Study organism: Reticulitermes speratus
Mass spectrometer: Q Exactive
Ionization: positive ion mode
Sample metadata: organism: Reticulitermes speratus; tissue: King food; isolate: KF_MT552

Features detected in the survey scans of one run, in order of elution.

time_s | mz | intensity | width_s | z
869 | 490.318 | 5.4e4 | 44 | -
869 | 338.218 | 4.3e4 | 25 | -
871 | 266.123 | 4.2e4 | 216 | -
873 | 328.321 | 5.0e4 | 8 | -
875 | 392.337 | 1.2e5 | 8 | -
875 | 397.292 | 6.5e4 | 10 | -
875 | 520.276 | 4.6e4 | 47 | -
875 | 548.307 | 4.5e4 | 24 | -
879 | 335.295 | 6.3e4 | 13 | -
879 | 374.303 | 4.9e4 | 10 | -
880 | 330.966 | 1.1e5 | 233 | -
880 | 304.315 | 5.4e4 | 26 | -
882 | 287.237 | 5.6e4 | 28 | -
885 | 468.845 | 4.0e4 | 16 | -
886 | 287.205 | 5.7e4 | 14 | -
888 | 535.355 | 1.7e5 | 8 | 1
888 | 497.279 | 7.2e4 | 10 | -
888 | 364.233 | 4.9e4 | 416 | -
888 | 676.298 | 4.1e4 | 42 | -
891 | 304.308 | 1.0e5 | 37 | -
893 | 297.290 | 2.1e5 | 10 | -
893 | 513.843 | 5.2e4 | 12 | -
893 | 245.226 | 4.8e4 | 10 | -
895 | 279.232 | 7.1e4 | 13 | -
895 | 394.353 | 6.4e4 | 26 | -
895 | 293.962 | 4.8e4 | 167 | -
897 | 573.900 | 1.7e5 | 10 | -
898 | 304.298 | 9.8e4 | 18 | -
898 | 491.292 | 8.9e4 | 9 | -
898 | 508.317 | 5.2e4 | 8 | -
898 | 488.395 | 4.2e4 | 32 | -
898 | 388.342 | 4.2e4 | 112 | -
901 | 328.915 | 1.9e5 | 27 | -
901 | 332.959 | 1.3e5 | 8 | -
901 | 312.943 | 1.3e5 | 8 | -
901 | 388.844 | 5.0e4 | 16 | -
901 | 346.939 | 4.5e4 | 12 | -
903 | 674.440 | 1.6e5 | 30 | 1
903 | 472.400 | 5.1e4 | 166 | -
903 | 388.197 | 4.7e4 | 229 | -
903 | 550.218 | 4.2e4 | 123 | -
903 | 224.012 | 3.9e4 | 38 | -
905 | 677.451 | 1.3e5 | 10 | -
905 | 304.196 | 1.1e5 | 18 | -
905 | 358.368 | 8.0e4 | 8 | -
905 | 287.237 | 5.5e4 | 33 | -
905 | 474.270 | 4.0e4 | 58 | -
907 | 533.843 | 4.2e4 | 21 | -
909 | 312.362 | 5.2e4 | 17 | -
911 | 508.303 | 2.3e5 | 11 | 1
911 | 397.293 | 6.9e4 | 7 | -
913 | 357.300 | 2.2e5 | 11 | 1
913 | 392.337 | 1.9e5 | 11 | -
913 | 229.143 | 4.1e4 | 94 | -
915 | 287.074 | 6.3e4 | 145 | -
916 | 329.040 | 5.5e4 | 266 | -
916 | 380.949 | 4.6e4 | 42 | -
916 | 438.233 | 4.0e4 | 48 | -
918 | 433.842 | 4.2e4 | 49 | -
920 | 478.302 | 4.0e4 | 88 | -
922 | 452.358 | 5.2e4 | 13 | -
922 | 632.393 | 4.3e4 | 46 | -
928 | 228.196 | 1.0e5 | 9 | -
928 | 304.185 | 7.2e4 | 36 | -
928 | 439.379 | 4.3e4 | 34 | -
930 | 783.116 | 8.6e4 | 7 | -
930 | 287.238 | 5.8e4 | 20 | -
930 | 343.174 | 4.9e4 | 64 | -
930 | 321.206 | 4.2e4 | 57 | -
933 | 304.192 | 9.8e4 | 42 | -
933 | 300.025 | 4.8e4 | 244 | -
933 | 281.081 | 4.1e4 | 74 | -
937 | 271.917 | 9.1e4 | 21 | -
937 | 263.237 | 7.0e4 | 18 | -
940 | 332.959 | 1.4e5 | 18 | -
940 | 289.990 | 1.4e5 | 17 | -
940 | 527.859 | 1.3e5 | 13 | -
940 | 312.943 | 1.2e5 | 18 | -
940 | 700.521 | 9.6e4 | 7 | -
940 | 318.943 | 8.6e4 | 20 | -
940 | 331.915 | 4.7e4 | 41 | -
942 | 456.405 | 7.9e4 | 126 | -
942 | 344.316 | 7.8e4 | 11 | -
942 | 249.206 | 5.0e4 | 66 | -
944 | 490.265 | 4.3e4 | 159 | -
944 | 544.421 | 4.2e4 | 70 | -
946 | 352.321 | 1.5e5 | 13 | -
946 | 455.269 | 6.1e4 | 19 | -
946 | 330.337 | 6.1e4 | 8 | -
946 | 474.305 | 4.9e4 | 33 | -
949 | 703.466 | 1.5e5 | 10 | -
949 | 468.845 | 1.1e5 | 19 | -
949 | 449.815 | 6.5e4 | 28 | -
949 | 243.043 | 5.5e4 | 36 | -
949 | 534.327 | 4.5e4 | 55 | -
950 | 287.238 | 5.0e4 | 14 | -
953 | 495.091 | 2.3e5 | 10 | 1
955 | 390.322 | 1.1e5 | 10 | -
956 | 317.935 | 2.1e5 | 8 | -
956 | 550.875 | 2.1e5 | 23 | -
956 | 359.947 | 2.0e5 | 8 | -
956 | 530.870 | 1.8e5 | 17 | -
956 | 362.991 | 1.8e5 | 26 | -
956 | 393.066 | 1.6e5 | 8 | -
956 | 377.018 | 1.1e5 | 8 | -
956 | 541.874 | 1.1e5 | 19 | -
956 | 336.931 | 1.0e5 | 15 | -
956 | 350.947 | 1.0e5 | 13 | -
956 | 303.885 | 8.1e4 | 8 | -
956 | 359.993 | 7.0e4 | 25 | -
956 | 320.944 | 5.7e4 | 40 | -
956 | 336.967 | 5.6e4 | 38 | -
956 | 490.817 | 4.6e4 | 17 | -
956 | 354.932 | 4.3e4 | 36 | -
959 | 739.090 | 8.1e4 | 9 | -
959 | 285.221 | 4.8e4 | 12 | -
959 | 369.384 | 4.4e4 | 15 | -
959 | 609.389 | 4.2e4 | 64 | -
963 | 271.917 | 8.2e4 | 22 | -
963 | 304.294 | 6.4e4 | 37 | -
965 | 328.915 | 2.2e5 | 16 | -
965 | 331.974 | 1.0e5 | 15 | -
965 | 443.269 | 9.8e4 | 13 | -
965 | 318.943 | 8.5e4 | 24 | -
965 | 361.994 | 8.2e4 | 77 | -
965 | 347.946 | 7.6e4 | 18 | -
965 | 404.816 | 6.8e4 | 18 | -
965 | 287.888 | 6.6e4 | 18 | -
965 | 442.248 | 4.6e4 | 8 | -
965 | 462.303 | 4.3e4 | 16 | -
965 | 325.201 | 4.2e4 | 34 | -
965 | 348.238 | 4.1e4 | 15 | -
965 | 458.348 | 4.1e4 | 73 | -
967 | 401.221 | 1.6e5 | 13 | -
967 | 411.207 | 1.5e5 | 8 | -
967 | 447.290 | 1.4e5 | 11 | 1
967 | 430.239 | 1.1e5 | 8 | -
967 | 476.244 | 1.0e5 | 8 | -
967 | 416.185 | 8.4e4 | 8 | -
967 | 583.386 | 7.3e4 | 10 | -
967 | 461.278 | 7.0e4 | 8 | -
967 | 385.244 | 6.8e4 | 11 | -
967 | 334.296 | 6.0e4 | 10 | -
967 | 460.220 | 5.8e4 | 8 | -
969 | 612.467 | 9.5e4 | 8 | -
969 | 225.102 | 5.6e4 | 57 | -
969 | 497.273 | 4.3e4 | 8 | -
971 | 252.217 | 4.4e4 | 29 | -
973 | 352.321 | 1.5e5 | 10 | -
973 | 372.310 | 9.2e4 | 10 | -
973 | 281.247 | 4.5e4 | 112 | -
975 | 304.312 | 1.0e5 | 58 | -
975 | 624.236 | 4.3e4 | 88 | -
977 | 304.306 | 8.8e4 | 19 | -
977 | 746.484 | 7.8e4 | 7 | -
977 | 287.237 | 5.8e4 | 58 | -
977 | 428.374 | 4.7e4 | 13 | -
979 | 703.466 | 1.1e5 | 11 | 1
979 | 300.290 | 7.2e4 | 9 | -
979 | 433.332 | 5.3e4 | 17 | -
979 | 488.088 | 4.6e4 | 118 | -
983 | 573.900 | 2.1e5 | 15 | -
983 | 244.998 | 4.2e4 | 62 | -
983 | 341.195 | 4.1e4 | 52 | -
984 | 427.303 | 1.5e5 | 10 | -
984 | 568.442 | 7.9e4 | 12 | -
984 | 405.321 | 7.6e4 | 10 | -
984 | 313.273 | 6.7e4 | 8 | -
984 | 397.331 | 4.1e4 | 37 | -
984 | 496.385 | 4.0e4 | 8 | -
986 | 437.323 | 8.6e4 | 10 | -
986 | 287.205 | 6.6e4 | 58 | -
986 | 356.352 | 6.6e4 | 8 | -
986 | 338.342 | 5.8e4 | 8 | -
986 | 385.379 | 4.2e4 | 10 | -
986 | 804.605 | 4.2e4 | 8 | -
989 | 306.278 | 2.2e5 | 10 | -
989 | 390.313 | 9.7e4 | 8 | -
989 | 520.275 | 4.5e4 | 61 | -
991 | 400.378 | 1.5e5 | 13 | -
991 | 312.943 | 1.5e5 | 15 | -
991 | 332.959 | 1.5e5 | 15 | -
991 | 331.974 | 1.1e5 | 16 | -
991 | 358.996 | 1.0e5 | 10 | -
991 | 247.943 | 1.0e5 | 11 | -
991 | 271.916 | 8.7e4 | 13 | -
991 | 336.909 | 8.4e4 | 16 | -
991 | 317.985 | 6.1e4 | 10 | -
991 | 304.277 | 6.1e4 | 100 | -
991 | 234.947 | 5.5e4 | 11 | -
993 | 304.305 | 1.1e5 | 47 | -
993 | 228.196 | 7.5e4 | 13 | -
993 | 490.318 | 4.6e4 | 30 | -
993 | 244.191 | 4.3e4 | 15 | -
997 | 304.188 | 1.0e5 | 35 | -
997 | 697.363 | 9.2e4 | 8 | -
999 | 508.315 | 5.5e4 | 23 | -
1001 | 457.158 | 1.3e5 | 137 | 1
1001 | 383.212 | 1.2e5 | 8 | -
1001 | 365.189 | 7.2e4 | 9 | -
